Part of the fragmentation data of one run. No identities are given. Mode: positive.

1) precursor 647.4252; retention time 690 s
strong (>30%): 647.424
medium (5-30%): 337.105 632.750 621.426 632.429 467.298

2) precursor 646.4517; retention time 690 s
strong (>30%): 337.106 389.255 313.202 632.420 467.304 643.498

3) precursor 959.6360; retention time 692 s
strong (>30%): 959.637
weak (<5%): 591.373 957.661 957.165 649.418 99.080 765.504 157.124 707.447 117.091 87.045 533.326 823.537 708.470 903.760 200.118

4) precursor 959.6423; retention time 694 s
strong (>30%): 959.639
weak (<5%): 765.493 823.551 707.455 957.660 475.290 649.419 591.370

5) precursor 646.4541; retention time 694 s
strong (>30%): 632.761 337.100 417.242 351.221 632.427

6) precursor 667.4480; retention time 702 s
strong (>30%): 667.448
medium (5-30%): 651.436
weak (<5%): 651.767 394.242 481.300 496.343 417.236

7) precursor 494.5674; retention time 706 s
strong (>30%): 494.567
medium (5-30%): 491.300 336.810 426.793
weak (<5%): 318.798

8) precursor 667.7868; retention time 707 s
strong (>30%): 667.787
weak (<5%): 651.435 651.758 475.281 467.323 496.343 423.268 652.113 646.925

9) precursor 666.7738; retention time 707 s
strong (>30%): 666.768
medium (5-30%): 651.440 652.101 510.330 481.309 452.284 380.244 438.288
weak (<5%): 417.246 157.102

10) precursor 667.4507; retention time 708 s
strong (>30%): 667.451
weak (<5%): 651.431 496.334 409.267 505.325 525.355 475.290 389.253 467.313 552.334 136.061

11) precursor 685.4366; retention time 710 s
strong (>30%): 685.438
weak (<5%): 685.285

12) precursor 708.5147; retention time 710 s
strong (>30%): 607.393 663.454 551.331 495.266 608.396 664.459
medium (5-30%): 552.333 496.272 439.210 609.401 665.464 705.803 553.332 708.523
weak (<5%): 705.450 497.282 667.463

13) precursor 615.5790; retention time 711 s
strong (>30%): 615.581
weak (<5%): 615.495

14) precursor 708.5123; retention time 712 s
strong (>30%): 607.392 551.331 495.265 663.451 664.460 608.395
medium (5-30%): 552.335 496.270 665.462 439.205 609.404 706.475 706.126
weak (<5%): 705.451 497.269

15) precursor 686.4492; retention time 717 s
strong (>30%): 686.451
medium (5-30%): 670.788 671.119
weak (<5%): 671.446 87.044 510.333 423.270 626.917 559.504

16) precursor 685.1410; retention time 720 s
strong (>30%): 670.783 671.113 365.235 559.513 671.471 476.298 438.294

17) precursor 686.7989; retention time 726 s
strong (>30%): 686.804
weak (<5%): 671.124 481.303 525.345

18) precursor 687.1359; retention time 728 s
strong (>30%): 687.137 685.437
weak (<5%): 679.465 671.124

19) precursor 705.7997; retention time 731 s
strong (>30%): 705.798
medium (5-30%): 690.116 687.471 481.315 687.140
weak (<5%): 690.790 577.520

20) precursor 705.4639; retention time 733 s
strong (>30%): 705.464
medium (5-30%): 690.131 690.467 291.235 423.261

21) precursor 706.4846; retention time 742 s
strong (>30%): 706.485
medium (5-30%): 409.262

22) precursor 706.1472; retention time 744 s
strong (>30%): 706.149
weak (<5%): 438.289 389.250

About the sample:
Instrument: maXis
Method: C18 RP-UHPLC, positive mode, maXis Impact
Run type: blank
Project: GFOP - Food - Plate12 fruit vegetable
Keywords: Global FoodOmics, food, fruit, vegetable, GFOP, metabolome
